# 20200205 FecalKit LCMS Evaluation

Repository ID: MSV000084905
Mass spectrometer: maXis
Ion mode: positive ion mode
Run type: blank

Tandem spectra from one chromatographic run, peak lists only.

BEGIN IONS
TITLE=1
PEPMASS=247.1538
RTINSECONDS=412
124.0603 100
125.0647 6
140.0784 4
142.0495 5
148.0629 3
154.0635 5
164.1295 3
185.1078 15
202.0582 3
203.1217 4
206.1242 7
212.1240 10
222.1391 5
222.9646 3
229.9295 3
233.1371 4
237.0849 4
247.1541 20
END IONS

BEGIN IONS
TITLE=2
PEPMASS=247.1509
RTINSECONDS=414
81.0393 6
124.0606 100
125.0644 14
130.9778 4
148.0593 4
166.1027 5
176.1035 5
189.0346 4
189.0932 5
203.0619 6
203.1212 11
204.8693 5
206.8893 5
212.1224 6
212.8377 6
221.1326 5
221.2090 5
247.1492 16
END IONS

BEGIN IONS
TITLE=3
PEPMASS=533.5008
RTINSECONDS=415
217.0288 10
235.1183 11
237.0846 10
240.7622 11
262.9077 13
278.2309 100
279.2339 35
280.1576 9
280.9968 11
292.2888 10
297.9369 11
309.1747 9
324.9986 9
425.8152 9
458.6910 13
469.9879 10
471.9734 12
531.3640 10
END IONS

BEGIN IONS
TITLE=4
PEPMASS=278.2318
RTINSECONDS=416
80.9175 8
124.0954 8
148.0522 6
172.9677 10
211.0809 10
214.1535 8
218.1171 8
219.1211 10
221.0668 9
221.0928 6
233.0540 6
252.9472 5
258.8944 8
259.9581 10
260.0071 10
275.8738 6
278.2324 100
END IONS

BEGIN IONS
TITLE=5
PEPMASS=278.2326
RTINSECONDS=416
81.0408 6
90.9411 4
105.0039 4
135.0263 8
150.0447 4
158.9722 4
160.9410 6
162.8987 4
167.8938 4
191.9725 4
194.8025 4
204.0331 5
210.8998 4
219.0017 5
229.9819 4
237.0992 4
257.0749 6
278.2319 100
END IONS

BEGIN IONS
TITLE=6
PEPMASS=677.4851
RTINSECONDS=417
83.0102 10
139.0815 20
160.0953 11
191.0097 10
197.0541 10
241.0483 10
296.8724 11
322.9923 15
325.0656 10
357.0811 10
387.9142 12
394.2593 14
532.1895 14
534.7076 10
537.2507 12
630.5311 14
639.9294 13
677.4810 100
END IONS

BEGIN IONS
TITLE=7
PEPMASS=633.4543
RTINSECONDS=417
133.0659 19
174.8640 16
273.1245 13
287.8773 9
299.1474 9
320.1694 12
384.2464 15
428.1766 11
433.9714 9
451.7322 14
461.3558 9
481.9271 10
496.9495 11
575.4669 14
576.9534 10
587.2962 9
631.4512 10
633.4581 100
END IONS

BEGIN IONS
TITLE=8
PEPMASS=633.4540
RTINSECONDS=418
193.0437 7
224.0165 8
226.9369 6
251.0185 7
283.0977 7
321.0154 7
322.8879 5
447.0647 5
452.5225 6
473.3351 6
528.8925 7
553.7617 5
557.8860 6
566.9987 7
578.8902 5
594.3187 5
631.3305 11
633.4573 100
END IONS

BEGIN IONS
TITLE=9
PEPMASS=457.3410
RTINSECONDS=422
80.9133 6
99.9583 6
129.0464 8
173.0740 8
181.0622 6
215.9879 6
223.0858 7
249.0948 8
267.9319 6
283.0975 6
296.0424 7
316.7895 8
375.1125 7
389.2021 7
414.9763 11
429.0348 7
455.2592 8
457.3452 100
END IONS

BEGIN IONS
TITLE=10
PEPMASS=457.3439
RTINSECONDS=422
167.0107 5
174.0566 6
182.9212 4
183.1140 6
229.8792 5
233.0285 4
279.1476 4
314.8685 5
324.8879 6
348.9342 7
370.8565 5
374.1994 6
380.9335 6
384.7638 6
416.0124 6
420.0794 5
437.0102 5
457.3459 100
END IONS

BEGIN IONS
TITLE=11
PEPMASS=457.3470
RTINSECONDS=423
95.0178 7
123.0074 5
184.8840 5
199.9077 6
207.1221 5
223.0947 5
230.0847 6
241.0198 8
255.0989 6
256.8086 6
267.0791 6
282.8464 5
297.1101 5
320.2191 5
343.2065 6
398.2550 6
454.9093 6
457.3465 100
END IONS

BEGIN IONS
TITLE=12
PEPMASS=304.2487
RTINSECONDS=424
82.9891 4
107.0612 11
107.9384 5
109.0708 7
121.0755 5
123.0878 5
180.8479 7
197.0631 5
198.9739 4
202.0906 7
203.0712 7
244.8748 5
249.0935 4
265.1971 10
266.8206 4
268.8651 4
284.1383 5
304.2484 100
END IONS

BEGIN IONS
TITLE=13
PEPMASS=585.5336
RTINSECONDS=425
146.9385 8
161.1069 8
215.9572 11
243.9434 8
293.0877 9
304.2476 100
305.2663 16
307.2492 13
341.1623 13
353.3076 17
359.2219 12
390.9678 10
433.0753 8
449.8458 8
473.8510 10
537.9149 9
538.0844 10
583.9134 9
END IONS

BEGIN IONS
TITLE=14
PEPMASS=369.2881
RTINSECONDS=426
99.0118 11
153.0654 12
167.0143 9
171.9624 17
195.0666 14
198.8402 10
219.1075 14
227.0475 10
249.0897 12
276.9676 9
282.8290 10
283.1706 11
307.2528 10
309.2171 15
333.1884 9
359.2876 16
367.1600 10
369.2873 100
END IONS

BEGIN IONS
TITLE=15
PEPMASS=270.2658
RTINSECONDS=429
81.0392 10
95.0576 11
97.0707 9
124.0702 8
152.9493 8
156.9639 8
181.0663 10
181.1425 12
203.0018 10
207.1216 11
216.2178 9
223.1593 12
226.1392 10
228.0837 13
235.1165 9
253.1430 9
254.1291 8
270.2673 100
END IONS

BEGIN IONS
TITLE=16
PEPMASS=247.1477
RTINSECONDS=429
107.9386 6
116.9412 9
124.0617 100
125.0644 7
125.9699 4
165.0894 7
169.0642 4
170.0863 6
178.0998 6
188.0925 5
189.0953 10
194.1129 4
203.1212 8
204.8720 6
206.1237 7
212.1275 4
221.1318 11
229.1037 6
END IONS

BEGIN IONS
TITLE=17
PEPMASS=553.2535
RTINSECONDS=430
123.0181 14
137.0703 9
138.0539 7
178.0434 6
182.0672 9
221.0942 7
253.0931 10
267.0052 7
278.8625 6
279.0995 6
428.6824 7
442.7594 9
466.2422 8
503.3961 7
531.7398 7
550.6303 26
551.6443 8
553.2539 100
END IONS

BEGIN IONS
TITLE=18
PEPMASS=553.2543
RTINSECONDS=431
80.9157 8
111.0528 6
115.0483 5
149.1095 5
158.9795 4
179.9869 5
219.1040 5
223.0760 5
253.0902 5
338.2631 5
435.2106 5
454.7343 6
502.5983 6
515.4084 5
527.5751 5
551.2879 9
551.6324 16
553.2556 100
END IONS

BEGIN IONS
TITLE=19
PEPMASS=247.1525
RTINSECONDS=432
83.0285 4
124.0609 100
125.0619 10
145.0654 2
148.0584 4
176.0955 4
178.0217 4
185.1087 4
188.8029 2
189.0907 2
203.1210 12
206.1212 3
212.1234 7
213.1368 2
221.1351 5
232.9513 3
233.1404 3
247.1534 14
END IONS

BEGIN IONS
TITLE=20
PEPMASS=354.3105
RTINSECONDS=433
76.9741 15
127.0626 14
153.0324 13
157.0804 11
169.0728 22
177.1489 12
219.8581 13
288.8167 12
296.1540 13
300.1359 11
313.2808 100
314.3050 14
319.2794 12
325.0847 13
331.2929 70
349.3107 28
352.3442 32
354.3062 70
END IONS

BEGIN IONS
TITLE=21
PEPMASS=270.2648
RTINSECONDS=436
94.0414 5
102.0644 6
111.0179 6
121.0719 6
123.0160 5
147.0905 4
152.1270 6
155.0851 4
155.9668 5
211.1569 5
213.1005 6
223.1939 5
230.1187 6
253.1277 6
253.1937 7
254.2293 7
265.9615 4
270.2657 100
END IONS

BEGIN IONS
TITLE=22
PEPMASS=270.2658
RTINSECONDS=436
138.9861 6
141.0106 6
141.9646 6
151.0538 6
155.1470 9
157.1006 7
163.1237 5
164.0830 6
170.1426 9
181.0660 8
186.0658 5
212.8841 4
212.9926 6
221.0988 5
252.1463 6
270.2654 100
END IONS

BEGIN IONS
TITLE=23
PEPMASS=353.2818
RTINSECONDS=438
76.9738 21
77.9710 8
80.9148 12
94.9845 9
99.0325 9
114.0504 8
125.1132 8
128.0792 9
169.1715 11
216.9096 11
253.2245 10
269.8699 14
293.1956 9
313.2853 34
331.2928 100
335.0203 9
351.1639 10
351.2945 13
END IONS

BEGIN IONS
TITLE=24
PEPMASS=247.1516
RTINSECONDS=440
124.0608 100
125.0624 12
133.0148 2
140.9759 2
165.0900 5
189.0892 2
190.9378 2
194.1126 3
203.1201 2
206.1222 2
212.1233 9
221.1315 8
222.1265 3
225.0847 3
247.1529 11
END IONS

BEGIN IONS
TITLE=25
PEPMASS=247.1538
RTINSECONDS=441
86.0046 4
124.0398 2
124.0600 100
125.0682 7
148.0654 6
165.0914 5
185.1084 3
189.0702 3
189.0938 6
198.0855 5
203.1230 11
206.1215 13
207.1339 2
212.1267 14
221.1301 3
228.2230 2
238.0810 2
245.1124 3
END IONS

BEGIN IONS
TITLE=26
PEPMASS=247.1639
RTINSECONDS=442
103.0068 3
123.9345 2
124.0398 3
124.0611 100
148.0622 5
165.0877 4
185.1081 3
188.9380 4
189.0915 7
190.0959 2
194.1154 3
206.1217 11
212.1192 3
221.1250 3
222.1318 4
END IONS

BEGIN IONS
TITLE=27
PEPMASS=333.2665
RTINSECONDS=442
102.9859 11
107.9449 10
109.0751 10
124.0964 10
129.9101 11
148.0871 14
169.0629 11
219.0791 13
238.8922 13
255.0231 10
255.0901 13
290.1633 11
291.1828 11
292.9541 11
293.8886 12
297.1799 14
314.1675 12
333.2668 100
END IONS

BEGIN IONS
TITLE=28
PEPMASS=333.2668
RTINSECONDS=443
80.9162 12
90.9456 6
95.0551 6
99.0321 8
120.9872 10
123.0167 13
140.8768 9
183.0468 8
193.9726 6
205.0192 10
217.9055 7
275.1428 6
285.1151 6
287.0162 8
289.1036 7
308.8915 7
331.1775 7
333.2632 100
END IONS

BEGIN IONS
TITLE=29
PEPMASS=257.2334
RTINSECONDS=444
80.9179 22
85.0705 18
89.0284 21
97.0348 6
97.0711 10
98.0741 7
117.0628 13
138.0359 6
140.0102 5
145.1049 5
151.9534 6
163.1109 6
173.0276 6
187.1408 6
198.9824 6
216.8645 6
237.2151 6
257.2328 100
END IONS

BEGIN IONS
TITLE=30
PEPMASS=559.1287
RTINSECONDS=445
99.0162 2
123.0133 2
183.0819 3
214.8818 2
226.9372 3
227.0203 2
297.1190 2
301.1984 5
302.1886 3
324.0299 2
339.1827 2
349.2501 2
377.1584 2
389.1376 2
425.7422 2
502.2338 3
556.2836 3
559.1308 100
END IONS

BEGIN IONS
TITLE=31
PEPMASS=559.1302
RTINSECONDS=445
101.0335 1
179.1278 2
224.0493 2
231.7530 2
240.1326 1
240.1618 1
301.0448 1
301.1994 5
302.2017 3
332.2146 1
371.1035 2
373.0923 3
427.2126 1
434.1855 1
448.1108 1
475.3676 1
476.9303 1
559.1301 100
END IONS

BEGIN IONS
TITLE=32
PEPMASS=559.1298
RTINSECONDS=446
97.0339 1
112.9976 1
197.1004 1
223.0458 1
225.0442 1
267.9872 1
300.0525 1
301.2013 6
302.2018 1
357.0585 1
372.0961 1
373.0973 1
375.0880 1
399.1969 1
440.1808 1
522.1385 1
557.2831 2
559.1298 100
END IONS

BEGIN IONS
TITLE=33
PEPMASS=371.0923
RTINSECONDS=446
86.0382 7
113.0373 8
149.0165 7
240.9367 8
250.9516 10
254.8122 7
266.9829 24
267.9841 8
268.9866 7
281.0408 28
283.0343 9
284.9979 33
299.0480 11
301.1932 14
355.0614 100
356.0533 24
357.0582 20
369.2221 7
END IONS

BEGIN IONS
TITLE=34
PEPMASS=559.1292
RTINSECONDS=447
161.0825 1
181.0633 1
185.0043 1
224.0495 1
225.0348 1
280.8269 1
284.9977 1
301.1984 6
356.0592 1
357.0609 2
371.1078 1
398.8337 1
407.2866 1
499.2332 1
522.1379 1
557.2938 1
557.4235 2
559.1287 100
END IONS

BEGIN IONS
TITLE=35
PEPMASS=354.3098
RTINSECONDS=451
74.9916 13
99.0319 29
101.0133 26
114.0477 14
115.0287 27
128.9299 17
131.0684 13
161.0442 14
165.0632 12
179.0423 13
216.0009 14
275.2356 13
295.2672 17
297.2694 12
313.2801 22
331.2945 100
332.3025 29
354.3106 63
END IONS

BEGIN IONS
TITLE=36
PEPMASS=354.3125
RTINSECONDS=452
83.0523 17
90.9481 11
99.0319 21
113.0504 20
125.1090 11
129.0463 11
131.0651 20
137.0301 10
150.0479 12
221.1006 11
221.2106 11
229.0304 12
252.1601 13
310.0937 11
313.2835 71
331.2925 100
349.2990 12
354.3104 62
END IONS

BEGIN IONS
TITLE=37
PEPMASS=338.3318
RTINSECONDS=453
80.9161 27
81.0409 14
93.0387 22
94.0426 12
96.0582 16
111.0876 12
128.0825 20
132.9604 11
149.1059 13
181.0580 11
191.1583 12
198.1673 17
226.2006 16
229.1396 14
247.2339 11
321.3094 32
335.1497 13
338.3298 100
END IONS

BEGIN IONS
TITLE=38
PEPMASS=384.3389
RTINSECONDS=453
83.0539 6
102.0367 6
111.0893 10
114.0732 5
137.0323 5
141.0009 7
141.1403 5
175.0106 5
183.0414 6
195.0829 7
198.1539 5
265.0689 5
283.0455 5
322.3091 18
325.0529 5
338.3292 100
339.3331 19
339.7494 5
END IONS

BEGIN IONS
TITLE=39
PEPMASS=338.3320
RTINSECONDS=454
83.0543 12
85.0367 6
95.0524 5
97.0728 5
99.0121 5
107.9410 5
109.0737 9
116.0427 5
128.0848 5
153.1081 9
171.1312 6
209.0622 5
218.9946 5
237.2029 7
271.1008 5
275.1923 5
321.3044 9
338.3314 100
END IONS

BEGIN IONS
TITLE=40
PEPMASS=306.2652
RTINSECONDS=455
80.9167 11
107.9407 7
116.0311 7
120.9585 6
131.9169 7
155.0624 6
173.9009 5
209.0639 5
231.0811 6
234.0354 9
247.0804 7
249.9008 5
274.1242 9
286.2539 8
292.9046 7
304.2895 8
306.2678 100
END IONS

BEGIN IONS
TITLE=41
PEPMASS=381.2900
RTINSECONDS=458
80.9138 6
97.0719 6
101.0271 8
131.9280 7
147.0953 5
193.0631 5
198.8505 8
225.0666 6
291.3532 8
321.1598 7
323.1645 6
331.2545 8
338.3365 19
351.7333 8
358.8684 8
379.1639 8
379.2060 7
381.2900 100
END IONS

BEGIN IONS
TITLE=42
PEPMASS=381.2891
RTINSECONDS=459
97.0343 10
97.0742 7
133.0755 7
155.0817 8
156.0686 8
163.1271 8
186.9492 7
209.0673 9
268.1043 7
291.1430 7
315.1332 7
316.9702 10
319.2063 8
338.3310 13
360.7387 8
364.1829 8
379.2779 14
381.2915 100
END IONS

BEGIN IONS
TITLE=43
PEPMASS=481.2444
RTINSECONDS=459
82.9799 11
113.0320 15
121.0370 13
123.0151 11
132.9663 16
133.9639 11
139.0515 13
161.0737 12
237.0921 21
244.0805 15
294.0551 12
324.1464 12
330.9669 14
401.9192 13
423.1927 13
465.2133 14
479.2280 14
481.2411 100
END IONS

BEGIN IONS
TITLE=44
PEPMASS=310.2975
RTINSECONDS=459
83.0539 5
85.0700 7
90.0480 6
95.0579 7
97.0707 11
115.0480 5
137.1135 6
138.9444 5
140.9957 5
149.1078 9
187.9880 5
195.0439 5
230.7828 7
251.2303 6
275.2662 11
293.2751 11
294.2234 5
310.3013 100
END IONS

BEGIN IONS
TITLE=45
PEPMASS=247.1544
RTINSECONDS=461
99.0124 2
113.0321 3
124.0607 100
148.0630 4
157.0707 3
159.9831 2
165.0930 6
189.0960 3
190.0951 5
203.1238 5
206.1196 11
247.1514 11
END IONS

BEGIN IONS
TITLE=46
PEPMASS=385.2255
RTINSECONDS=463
115.0493 11
123.0185 12
137.0398 11
138.0141 15
140.0419 10
174.0824 11
193.0632 10
194.0843 12
244.8242 13
250.9424 10
251.1078 10
338.3308 25
339.3371 10
362.8905 12
383.1617 19
383.2143 17
383.2777 17
385.2256 100
END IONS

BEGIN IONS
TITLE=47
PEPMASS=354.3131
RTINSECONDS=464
80.9161 12
98.9578 11
101.0169 14
111.0342 23
111.0893 19
113.0513 12
117.0464 31
145.0797 14
147.0627 12
218.9052 12
225.0632 14
237.0936 29
321.3017 11
329.8348 15
331.2930 100
332.3196 15
349.3603 12
354.3098 97
END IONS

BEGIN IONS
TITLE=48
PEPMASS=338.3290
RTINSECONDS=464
97.0713 88
113.0696 55
123.0522 54
125.0375 49
130.9720 46
137.0306 62
142.0965 47
149.1106 43
181.0625 61
181.1291 54
198.1659 43
204.9849 42
205.1767 39
208.0590 45
235.1307 100
251.1117 42
304.2965 58
321.3002 53
END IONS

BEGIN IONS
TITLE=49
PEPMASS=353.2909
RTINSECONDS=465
82.9168 8
85.0680 9
111.0341 13
113.0537 8
117.0462 9
118.9462 8
129.0478 13
147.0563 11
153.1033 8
167.0118 10
167.1033 8
307.2148 8
313.2822 38
315.2828 8
331.2556 9
331.2910 100
332.2949 30
351.2945 8
END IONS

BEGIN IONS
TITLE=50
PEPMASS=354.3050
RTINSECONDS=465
89.0135 7
97.0330 6
109.0747 9
111.0351 9
111.0545 9
119.0587 6
124.9942 16
127.0695 11
221.1402 9
309.9831 8
313.2796 41
315.2841 6
329.9337 8
331.2942 100
333.2821 10
335.2829 7
336.1884 6
340.8483 8
END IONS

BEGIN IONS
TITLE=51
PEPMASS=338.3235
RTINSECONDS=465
82.9124 68
83.0553 66
93.0397 85
107.9364 64
128.0817 76
135.0916 95
156.1124 59
170.1340 64
177.1494 88
198.1673 61
213.1467 63
244.8475 73
251.1045 71
251.1484 66
252.0045 66
282.7811 76
321.3103 100
323.1031 81
END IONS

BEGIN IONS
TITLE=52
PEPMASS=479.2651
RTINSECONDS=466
123.0171 9
168.0751 7
178.0601 12
182.8732 9
209.0653 8
218.1107 7
269.1291 11
309.1476 9
342.1828 9
365.1526 11
399.2268 10
406.7455 9
457.2477 8
462.9051 15
463.2889 9
467.7533 7
477.3865 14
479.2632 100
END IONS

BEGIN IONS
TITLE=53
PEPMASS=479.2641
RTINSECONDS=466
80.9152 15
128.9256 8
164.9902 10
184.8720 14
200.9263 8
207.0811 9
225.0717 10
242.8267 15
263.0566 9
301.7939 9
349.1625 10
406.1014 9
414.9603 9
438.1550 11
463.4097 10
477.1628 8
477.3750 11
479.2588 100
END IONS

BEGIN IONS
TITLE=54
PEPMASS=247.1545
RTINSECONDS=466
80.9167 3
83.0299 3
124.0610 100
125.0679 7
148.0630 10
165.0916 5
166.0927 3
172.8913 2
174.0784 3
203.1169 5
206.1278 3
207.1259 4
212.1273 5
221.1332 3
230.1215 2
247.1564 13
END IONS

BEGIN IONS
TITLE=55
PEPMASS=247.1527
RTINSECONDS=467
88.0443 3
107.0349 3
111.0500 3
124.0611 100
124.1175 2
125.0650 11
148.0675 13
165.0924 3
193.9046 2
203.1198 4
206.1193 4
247.1519 12
END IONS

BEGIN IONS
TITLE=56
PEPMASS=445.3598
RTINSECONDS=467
80.9143 20
134.9877 11
137.0685 9
179.0466 9
183.0405 8
191.0557 10
211.0762 10
213.0927 9
231.1188 9
242.8365 9
305.9257 9
319.2157 10
327.1288 9
343.1237 9
362.9754 13
409.3714 9
443.1441 11
445.3580 100
END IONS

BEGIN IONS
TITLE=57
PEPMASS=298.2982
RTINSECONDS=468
83.0534 11
84.9941 12
99.0191 12
102.0623 10
116.0819 16
118.9167 12
121.0350 11
139.0480 12
151.0157 17
173.0739 9
183.0398 8
257.2334 8
298.2991 100
END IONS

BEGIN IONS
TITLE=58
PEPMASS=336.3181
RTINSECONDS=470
97.0335 64
111.0889 83
114.0632 50
121.0749 100
123.0885 39
135.0924 73
151.1274 56
184.1464 48
203.1622 33
209.0576 33
212.1865 33
233.7475 32
279.0758 36
289.1258 35
318.8615 44
319.2953 63
320.2968 61
336.3174 67
END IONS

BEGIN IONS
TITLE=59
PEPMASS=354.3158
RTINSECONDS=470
76.9723 16
81.0132 13
94.9856 10
101.0121 13
104.0266 12
113.0329 12
113.0532 14
171.0734 12
195.0835 14
205.0418 12
221.0520 14
295.1852 17
308.8875 11
313.2806 36
331.2912 100
332.2952 30
333.3033 14
336.3148 11
END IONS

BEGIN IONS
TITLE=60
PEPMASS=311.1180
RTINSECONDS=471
80.9153 72
92.0292 50
96.0568 48
97.0700 57
111.0886 68
113.0671 45
114.0636 61
128.0843 80
151.9815 41
156.1132 50
184.0470 41
193.0622 50
222.1072 45
268.2864 48
269.3063 46
275.2599 100
309.1593 55
309.1902 78
END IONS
